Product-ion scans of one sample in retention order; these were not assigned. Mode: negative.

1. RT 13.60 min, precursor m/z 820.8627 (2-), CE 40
172.5297 199
221.5987 182
238.1768 276
247.6014 193
290.0880 999
302.2740 390
302.3107 401
448.4286 238
746.5555 529
1059.5344 460
1350.6228 356
1351.6166 322
1525.8247 289

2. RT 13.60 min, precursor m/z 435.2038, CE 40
204.1612 584
302.3031 933
336.6743 551
435.2035 999

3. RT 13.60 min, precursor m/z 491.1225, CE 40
58.9874 287
155.0889 304
166.8363 314
239.9082 265
286.8770 304
302.2868 999
302.3225 393
483.8158 296
491.1227 683

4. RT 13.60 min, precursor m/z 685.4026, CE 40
78.9594 805
189.1369 567
381.1634 999
424.4510 570
539.2612 604
545.6152 655

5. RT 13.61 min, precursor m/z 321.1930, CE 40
74.9910 37
76.9703 443
93.0017 17
94.9810 85
134.9944 41
136.9737 25
149.0101 18
150.9893 85
152.9686 36
161.0106 10
287.1512 67
303.1823 428
304.1847 21
305.1615 66
321.1928 999

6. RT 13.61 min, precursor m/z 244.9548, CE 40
59.0140 36
141.9285 22
142.9253 999
143.9257 70
226.8550 22
244.9556 501

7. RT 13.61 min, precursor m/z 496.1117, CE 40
99.9263 584
110.8835 77
132.0412 82
172.9585 99
200.8601 999
281.1666 74
302.2873 127

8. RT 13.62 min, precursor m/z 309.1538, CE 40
58.9567 80
177.0164 114
183.0133 135
199.8531 132
209.0300 129
291.0245 119
302.2878 102
309.1534 999

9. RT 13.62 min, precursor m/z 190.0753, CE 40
106.9293 812
148.9398 999
158.0487 776
171.8559 561

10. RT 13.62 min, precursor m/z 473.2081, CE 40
66.9238 603
77.9181 568
297.1533 999
302.2863 616

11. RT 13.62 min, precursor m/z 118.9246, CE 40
99.9263 19
101.9244 33
101.9308 7
118.9246 999

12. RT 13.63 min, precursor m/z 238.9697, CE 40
56.2609 69
59.0141 999
91.3685 91
93.2873 70
95.3086 75
116.9289 137
142.7152 69
223.0291 152

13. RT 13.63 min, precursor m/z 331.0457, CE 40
59.9307 182
80.9613 200
142.9248 999
144.0525 223
302.2719 218
302.3054 321
313.0383 281
331.0462 337

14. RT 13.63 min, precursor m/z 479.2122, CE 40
383.0169 250
445.2096 281
479.2097 999

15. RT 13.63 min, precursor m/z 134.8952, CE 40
99.9261 63
117.9189 5
134.8951 999

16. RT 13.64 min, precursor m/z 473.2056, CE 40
63.9102 999
168.9636 948
207.9353 991
470.3610 957

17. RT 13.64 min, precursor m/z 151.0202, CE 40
55.0260 66
118.8996 96
131.0140 999
132.0136 207
136.0172 116

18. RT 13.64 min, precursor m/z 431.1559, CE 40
99.9264 387
116.9289 999
142.9250 824
160.9363 826
302.3035 670
355.3992 321
431.1558 331

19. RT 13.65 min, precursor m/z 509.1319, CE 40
54.8963 237
116.9290 999
158.1739 253
327.3602 222

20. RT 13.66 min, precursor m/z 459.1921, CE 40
60.9498 172
101.1412 222
154.9479 999
302.2760 219
302.3077 180
399.1728 450
399.2343 197

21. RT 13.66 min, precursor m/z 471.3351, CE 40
123.9636 89
142.9250 96
208.9766 327
210.9549 136
226.9876 482
271.8682 80
282.2230 999
366.9743 104
381.1611 383
471.3345 496

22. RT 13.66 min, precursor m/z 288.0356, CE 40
61.0552 120
62.7688 111
74.6820 93
111.7231 119
115.3300 100
142.9252 121
208.6765 140
288.0353 999

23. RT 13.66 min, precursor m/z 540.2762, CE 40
149.1360 502
302.2720 864
302.3080 999
362.2807 450
473.6658 493
540.2739 818

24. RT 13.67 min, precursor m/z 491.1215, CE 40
92.1066 372
355.2924 430
440.0200 405
491.1205 999

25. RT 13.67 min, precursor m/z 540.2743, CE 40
77.9234 445
78.9591 860
302.2709 628
302.3052 999
540.2761 717

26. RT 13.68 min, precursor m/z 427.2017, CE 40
59.0139 159
154.9481 158
168.9634 436
182.9794 999
259.2168 142
302.2903 644

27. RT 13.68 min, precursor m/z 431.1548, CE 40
70.8898 286
116.9290 696
119.9468 238
142.9252 657
160.9365 679
302.2870 999
343.1377 270
431.1534 302

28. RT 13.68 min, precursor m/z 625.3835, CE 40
188.9503 110
209.1723 104
363.1497 200
381.1616 999
625.3792 245

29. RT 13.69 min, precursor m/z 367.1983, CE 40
115.9217 938
116.9293 978
172.9358 943
299.3203 999

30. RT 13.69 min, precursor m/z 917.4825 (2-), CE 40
143.5125 100
217.0551 83
233.8493 90
290.0902 336
302.2939 170
333.7159 104
471.7226 96
917.4827 999
1544.8760 228
1545.8959 147

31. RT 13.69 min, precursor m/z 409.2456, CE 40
59.0141 999
134.0291 335
302.2695 392
302.3031 447

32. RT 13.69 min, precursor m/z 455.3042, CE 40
298.2185 778
354.0232 312
455.3057 999

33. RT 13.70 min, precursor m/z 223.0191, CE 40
74.9909 784
89.0027 999
103.9982 726
190.2387 718

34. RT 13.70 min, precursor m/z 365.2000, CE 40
85.0948 151
94.9806 162
116.9293 275
120.9774 999
131.0593 213
138.9885 211
302.2883 464
327.1369 175
365.1976 270

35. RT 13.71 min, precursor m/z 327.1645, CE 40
66.0139 79
109.9717 79
157.0024 74
186.0003 118
199.0080 370
203.9223 78
302.2774 120
307.2088 79
327.1638 999

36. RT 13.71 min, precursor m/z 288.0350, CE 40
69.9111 124
225.1858 127
275.1888 135
288.0354 999

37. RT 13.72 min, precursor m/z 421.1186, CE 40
63.9515 61
71.0588 65
99.9258 86
101.1367 76
122.0112 62
129.1162 62
176.9307 59
177.0165 60
233.9115 256
234.9210 58
236.8625 144
237.8704 235
238.8785 56
251.9227 257
261.9438 118
302.3011 121
406.0961 120
421.1185 999

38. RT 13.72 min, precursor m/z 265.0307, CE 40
96.9604 566
131.0139 238
133.0094 999
142.9248 106
202.9634 65
221.0241 269
247.0184 95
265.0321 288

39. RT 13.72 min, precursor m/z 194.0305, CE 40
58.4500 484
58.5259 510
59.0140 999
81.3792 610
100.7784 560
130.0180 975
159.0189 542
159.6666 601
180.4290 601

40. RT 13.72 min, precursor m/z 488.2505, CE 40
124.9322 516
174.7944 542
254.8235 727
282.7265 519
302.2686 616
302.3041 925
336.0959 515
361.6685 513
488.2488 999

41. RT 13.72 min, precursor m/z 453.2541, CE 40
56.0364 273
59.0139 999
302.3006 756
322.6800 330

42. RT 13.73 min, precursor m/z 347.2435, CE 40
53.8325 789
59.0140 999
65.5295 935
71.3110 728
90.4000 789
90.5254 763
98.9614 819
110.0371 779
299.4738 877

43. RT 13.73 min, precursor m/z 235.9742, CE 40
59.0140 999
60.0175 20
191.9845 80
208.9510 27
235.9743 53

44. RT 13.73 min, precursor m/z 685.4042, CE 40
64.9182 327
302.2988 682
326.2495 322
381.1602 999
386.8605 331
581.6486 324
602.3874 304
622.1123 331
625.3737 659
629.4394 326

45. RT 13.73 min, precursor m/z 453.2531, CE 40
59.0140 999
87.9207 427
149.1330 406
214.0550 407
302.2782 866
302.3120 514
306.1086 444

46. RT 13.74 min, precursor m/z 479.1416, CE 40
111.9477 557
116.9291 949
149.1312 702
157.9117 632
175.1232 576
234.9857 638
313.0851 602
321.2950 664
328.7928 689
462.2838 722
479.1420 999

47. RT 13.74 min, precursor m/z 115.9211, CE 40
99.9261 397
100.9263 13
115.9211 999

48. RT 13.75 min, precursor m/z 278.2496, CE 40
54.0044 178
58.0301 895
132.0130 396
133.0096 582
142.9252 240
147.0245 184
151.1817 155
278.2492 999

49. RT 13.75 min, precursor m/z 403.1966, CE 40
57.9008 234
76.9702 460
87.9171 251
156.9445 219
303.1835 272
321.1925 999
403.1931 227

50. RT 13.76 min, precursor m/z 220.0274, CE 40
87.0066 17
88.0060 50
89.0029 94
117.9290 41
118.9258 20
142.9250 22
143.9251 55
176.0185 19
202.0167 38
220.0273 999

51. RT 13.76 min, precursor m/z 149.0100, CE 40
74.9910 269
80.0975 38
93.0014 126
141.1216 35
149.0100 999

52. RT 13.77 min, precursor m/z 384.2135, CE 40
59.0141 999
60.0174 111
149.1202 77
302.2892 123

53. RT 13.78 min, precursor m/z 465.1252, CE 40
116.9291 941
132.0313 191
142.9255 275
251.9221 290
302.2761 215
302.3116 257
421.1183 583
465.1243 999

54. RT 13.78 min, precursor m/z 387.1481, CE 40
77.9116 62
99.9259 73
116.9291 999
139.8894 73
142.9259 105
173.9457 104
302.2722 150
302.3086 152
343.1409 337
387.1483 370

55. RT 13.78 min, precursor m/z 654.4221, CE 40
152.9724 284
167.1978 272
237.1328 268
302.2709 661
302.3120 671
584.3118 293
654.4178 999

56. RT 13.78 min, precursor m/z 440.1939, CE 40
56.9325 350
115.9212 492
116.9289 935
126.9306 665
129.9078 474
144.9415 999
149.1397 449
255.9550 394
440.1884 554

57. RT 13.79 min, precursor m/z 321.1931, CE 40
74.9910 43
76.9703 470
93.0017 18
94.9810 89
134.9943 40
136.9736 31
149.0101 18
150.9894 91
152.9687 33
287.1511 61
303.1823 438
304.1842 22
305.1614 71
321.1929 999

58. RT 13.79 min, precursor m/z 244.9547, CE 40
142.9254 999
143.9256 78
244.9554 434

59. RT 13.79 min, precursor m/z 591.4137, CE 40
58.0789 768
108.0688 792
226.1948 821
272.3058 999
505.6768 883

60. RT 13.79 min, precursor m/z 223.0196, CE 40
74.9911 999
89.0023 711
97.9183 538
99.9256 821

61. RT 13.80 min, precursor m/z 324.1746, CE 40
76.9703 172
78.9671 211
112.1297 112
214.2095 113
288.1529 192
302.2993 402
306.1582 999

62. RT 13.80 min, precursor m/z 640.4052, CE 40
183.1248 508
242.2389 406
292.9218 426
303.2065 441
396.1781 534
640.3962 999

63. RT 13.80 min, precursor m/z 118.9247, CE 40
99.9261 23
101.9244 37
101.9309 10
118.9246 999

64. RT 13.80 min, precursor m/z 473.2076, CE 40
52.9603 955
62.0320 925
117.8901 897
226.9866 891
408.2722 999

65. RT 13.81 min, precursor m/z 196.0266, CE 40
56.9338 403
59.0140 378
114.9535 316
132.0134 999
133.0096 866
151.9692 370
176.0194 651

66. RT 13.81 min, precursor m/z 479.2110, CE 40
116.9292 322
268.7505 268
302.3082 658
340.1694 265
369.0250 223
403.2751 239
435.1385 255
479.2122 999

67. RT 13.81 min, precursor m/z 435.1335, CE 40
233.9096 253
302.2905 631
324.9814 232
326.0647 241
435.1326 999

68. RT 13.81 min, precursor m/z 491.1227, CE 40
97.7791 236
135.0980 259
142.9255 243
491.1234 999

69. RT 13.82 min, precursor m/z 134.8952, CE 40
99.9262 59
117.9191 8
134.8951 999

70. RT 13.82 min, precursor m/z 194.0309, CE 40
55.9420 741
59.0136 999
130.0178 812
176.8961 830
184.7915 811

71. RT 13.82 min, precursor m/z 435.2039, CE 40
80.9605 320
99.9264 363
130.0839 336
135.1441 364
161.8777 331
197.9506 350
237.8697 398
246.1747 384
302.3098 702
394.2338 369
435.2017 999

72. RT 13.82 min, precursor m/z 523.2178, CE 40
114.1075 312
116.9289 511
141.9291 327
267.3012 350
302.2916 999
505.2060 693

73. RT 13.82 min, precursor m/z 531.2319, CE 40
58.8589 835
92.3120 883
124.1500 770
245.1592 999
434.5612 931

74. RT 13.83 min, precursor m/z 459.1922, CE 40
143.8255 119
154.9482 999
214.9145 217
302.3096 243
399.1684 317

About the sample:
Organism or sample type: Mus musculus
Instrument: Thermo Q Exactive HF hybrid Orbitrap
Study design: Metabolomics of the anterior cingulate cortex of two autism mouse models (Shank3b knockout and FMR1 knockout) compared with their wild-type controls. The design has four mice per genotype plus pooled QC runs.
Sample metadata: material: anterior cingulate cortex; genotype: wild type; strain: C57 (wild-type control for Shank3b); treatment: WT; chromatography: Reversed phase; Thermo Hypersil GOLD aQ (100 x 2.1mm,1.9um)
Data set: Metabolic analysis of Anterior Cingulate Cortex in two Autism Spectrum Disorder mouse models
